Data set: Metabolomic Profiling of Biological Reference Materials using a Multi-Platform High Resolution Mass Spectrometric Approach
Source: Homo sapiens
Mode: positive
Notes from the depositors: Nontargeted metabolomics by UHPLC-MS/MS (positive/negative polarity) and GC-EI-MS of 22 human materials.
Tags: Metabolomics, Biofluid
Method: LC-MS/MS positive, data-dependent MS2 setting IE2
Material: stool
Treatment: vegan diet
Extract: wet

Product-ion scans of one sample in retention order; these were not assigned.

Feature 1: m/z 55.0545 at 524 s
over 50%: 55.054. 20 to 50%: 53.039. 5 to 20%: 53.002.

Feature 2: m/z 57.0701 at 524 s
over 50%: 53.002.

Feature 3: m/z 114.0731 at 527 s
over 50%: 72.937, 91.057, 90.948. 5 to 20%: 73.047, 108.958, 72.081.

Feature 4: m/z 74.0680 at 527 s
over 50%: 56.058. 20 to 50%: 74.068, 59.521. 5 to 20%: 56.050, 57.034, 68.526, 71.029, 60.022. up to 5%: 54.042, 69.525.

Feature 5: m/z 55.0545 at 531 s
over 50%: 55.054. 20 to 50%: 53.039. 5 to 20%: 53.003. up to 5%: 51.023.

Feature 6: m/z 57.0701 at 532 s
over 50%: 53.003.

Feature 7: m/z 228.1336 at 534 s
over 50%: 153.111. 20 to 50%: 228.135. up to 5%: 182.064, 145.032.

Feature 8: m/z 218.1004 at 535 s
over 50%: 145.084. 20 to 50%: 144.081, 218.100. 5 to 20%: 200.164. up to 5%: 172.095.

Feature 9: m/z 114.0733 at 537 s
over 50%: 72.937, 91.057, 90.948. 20 to 50%: 73.047. 5 to 20%: 108.958, 72.081. up to 5%: 68.049.

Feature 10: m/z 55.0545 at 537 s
over 50%: 55.055. 20 to 50%: 53.039. 5 to 20%: 53.002.

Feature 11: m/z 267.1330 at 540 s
over 50%: 267.131. 20 to 50%: 231.113, 148.112, 219.112. 5 to 20%: 203.118, 249.120, 192.102, 191.117, 221.129, 201.102. up to 5%: 163.123, 195.113, 146.096, 237.123, 208.120, 148.076, 84.081, 161.060, 213.102, 163.086, 235.107, 73.028.

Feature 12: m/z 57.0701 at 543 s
over 50%: 53.002.

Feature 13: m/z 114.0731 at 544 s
over 50%: 91.057, 72.937, 90.948. 20 to 50%: 73.047. 5 to 20%: 108.958, 72.081.

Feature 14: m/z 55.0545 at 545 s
over 50%: 55.054. 20 to 50%: 53.039. 5 to 20%: 53.002. up to 5%: 51.023.

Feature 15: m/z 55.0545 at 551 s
over 50%: 55.055. 20 to 50%: 53.039. 5 to 20%: 53.003.

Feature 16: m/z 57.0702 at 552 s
over 50%: 53.002.

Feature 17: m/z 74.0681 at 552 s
over 50%: 56.058. 20 to 50%: 56.050, 74.068, 59.521. 5 to 20%: 68.526, 57.034, 71.029. up to 5%: 69.657, 60.520.

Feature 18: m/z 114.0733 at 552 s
over 50%: 72.937, 91.057, 90.948. 20 to 50%: 73.047. 5 to 20%: 108.958, 71.029, 72.081. up to 5%: 80.034.

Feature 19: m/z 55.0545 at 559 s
over 50%: 55.054. 20 to 50%: 53.039. 5 to 20%: 53.002.

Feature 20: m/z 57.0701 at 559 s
over 50%: 53.002.

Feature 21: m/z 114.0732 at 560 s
over 50%: 91.057, 72.937. 20 to 50%: 90.948, 73.047. 5 to 20%: 108.958, 72.081. up to 5%: 55.054.

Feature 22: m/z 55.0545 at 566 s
over 50%: 55.054. 20 to 50%: 53.039. 5 to 20%: 53.003.

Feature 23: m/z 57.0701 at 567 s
over 50%: 53.002.

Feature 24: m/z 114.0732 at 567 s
over 50%: 91.057, 72.937, 90.948. 20 to 50%: 73.047. 5 to 20%: 108.958, 72.081.

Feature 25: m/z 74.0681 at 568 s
over 50%: 56.058. 20 to 50%: 74.068, 56.050. 5 to 20%: 59.521, 68.526, 71.029, 60.022, 57.034, 54.042. up to 5%: 50.764, 50.345, 59.574.

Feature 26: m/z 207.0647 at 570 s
over 50%: 147.044, 207.062. 20 to 50%: 161.059. 5 to 20%: 179.070, 189.090, 161.096, 161.071, 165.075. up to 5%: 189.053, 147.080.

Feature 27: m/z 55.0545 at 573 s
over 50%: 55.055. 20 to 50%: 53.039, 53.003. up to 5%: 51.023.

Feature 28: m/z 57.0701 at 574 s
over 50%: 53.003.

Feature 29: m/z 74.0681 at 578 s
over 50%: 56.058. 20 to 50%: 56.050, 71.029, 74.068, 59.521. 5 to 20%: 68.526, 57.034, 60.022, 71.529, 71.026, 61.321, 59.273. up to 5%: 55.294, 57.405.

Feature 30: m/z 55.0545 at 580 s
over 50%: 55.055. 20 to 50%: 53.039. 5 to 20%: 53.003. up to 5%: 51.023.

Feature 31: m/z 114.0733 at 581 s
over 50%: 91.057, 72.937. 20 to 50%: 90.948, 73.047. 5 to 20%: 108.958, 71.029, 72.081. up to 5%: 80.034.

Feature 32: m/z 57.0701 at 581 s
over 50%: 53.003.

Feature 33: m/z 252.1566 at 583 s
over 50%: 252.159. 5 to 20%: 152.107, 107.049, 206.081, 234.114, 234.075, 101.060, 134.044, 83.050, 214.756, 51.074.

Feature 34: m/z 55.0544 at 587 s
over 50%: 55.054. 20 to 50%: 53.039. 5 to 20%: 53.002.

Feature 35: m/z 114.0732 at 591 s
over 50%: 91.057, 72.937. 20 to 50%: 90.948, 73.047. 5 to 20%: 108.958, 72.081.

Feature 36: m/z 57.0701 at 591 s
over 50%: 53.002.

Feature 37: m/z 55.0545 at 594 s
over 50%: 55.054. 20 to 50%: 53.039. 5 to 20%: 53.002.

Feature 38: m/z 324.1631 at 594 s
over 50%: 183.084, 182.081, 165.074, 164.070. 20 to 50%: 124.075, 125.079. 5 to 20%: 257.105, 239.095, 306.132, 301.095, 307.135, 92.081.

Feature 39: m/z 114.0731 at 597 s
over 50%: 91.057, 72.937. 20 to 50%: 90.948, 73.047. 5 to 20%: 108.958, 72.081, 71.029.

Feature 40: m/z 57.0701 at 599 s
over 50%: 53.002.

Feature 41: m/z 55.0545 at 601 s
over 50%: 55.055. 20 to 50%: 53.039. 5 to 20%: 53.003. up to 5%: 51.023.

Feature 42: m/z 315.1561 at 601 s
over 50%: 315.156. 5 to 20%: 293.143. up to 5%: 271.129, 240.111, 89.059, 196.085, 262.124, 218.098, 277.095, 233.069, 227.104, 251.081, 183.077.

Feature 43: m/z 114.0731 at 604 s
over 50%: 91.057. 20 to 50%: 72.937, 90.948, 73.047. 5 to 20%: 108.958, 72.081. up to 5%: 71.029.

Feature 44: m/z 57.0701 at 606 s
over 50%: 53.003.

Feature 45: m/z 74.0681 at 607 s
over 50%: 56.058. 20 to 50%: 74.068, 59.521, 56.050. 5 to 20%: 71.029, 57.034, 68.526, 50.516, 71.530, 60.520, 61.827, 71.165, 68.383, 51.225. up to 5%: 62.449.

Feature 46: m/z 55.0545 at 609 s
over 50%: 55.055. 20 to 50%: 53.039. 5 to 20%: 53.003.

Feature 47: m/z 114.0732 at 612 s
over 50%: 91.057. 20 to 50%: 72.937, 90.948, 73.047. 5 to 20%: 108.958. up to 5%: 72.081.

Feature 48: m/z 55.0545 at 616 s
over 50%: 55.054. 20 to 50%: 53.039, 53.002.

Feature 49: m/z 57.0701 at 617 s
over 50%: 53.002.

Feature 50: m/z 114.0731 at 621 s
over 50%: 91.057. 20 to 50%: 72.937, 73.047, 90.948. up to 5%: 108.958.

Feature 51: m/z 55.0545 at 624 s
over 50%: 55.055. 20 to 50%: 53.039. 5 to 20%: 53.003. up to 5%: 53.014, 51.023.

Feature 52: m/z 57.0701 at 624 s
over 50%: 53.003.

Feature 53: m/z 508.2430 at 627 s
over 50%: 446.243, 307.201, 182.117. 5 to 20%: 247.179, 202.049, 318.173, 490.351. up to 5%: 174.054, 289.191, 446.180, 321.159.

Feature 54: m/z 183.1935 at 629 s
over 50%: 165.074, 183.194. 20 to 50%: 137.079. 5 to 20%: 136.076.

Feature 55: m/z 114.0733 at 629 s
over 50%: 91.057. 20 to 50%: 72.937, 73.047, 90.948. 5 to 20%: 108.958.

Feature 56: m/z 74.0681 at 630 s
over 50%: 56.058. 20 to 50%: 59.521, 74.068. 5 to 20%: 68.526, 56.050, 71.029, 72.028, 57.034, 69.525, 69.027, 70.971. up to 5%: 57.070, 66.941, 64.732, 50.932, 59.433, 60.711.

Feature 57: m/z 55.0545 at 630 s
over 50%: 55.054. 20 to 50%: 53.039. 5 to 20%: 53.002. up to 5%: 51.023.

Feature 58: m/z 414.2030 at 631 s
over 50%: 414.200. 5 to 20%: 120.044, 251.080, 277.096, 392.186, 170.118, 233.069, 382.139, 207.053, 370.174, 126.091, 171.121, 378.284, 116.071, 70.065, 120.081, 86.096. up to 5%: 210.111.

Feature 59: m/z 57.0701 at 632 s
over 50%: 53.002.

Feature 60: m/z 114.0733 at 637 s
over 50%: 91.057. 20 to 50%: 72.937, 73.047. 5 to 20%: 90.948, 108.958.

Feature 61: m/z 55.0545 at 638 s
over 50%: 55.054. 20 to 50%: 53.039. 5 to 20%: 53.002.

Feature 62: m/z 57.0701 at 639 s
over 50%: 53.003.

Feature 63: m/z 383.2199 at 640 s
over 50%: 240.122. 20 to 50%: 258.133. 5 to 20%: 208.096, 126.091, 164.070, 365.196, 301.153, 226.107. up to 5%: 83.085, 166.086, 194.081.
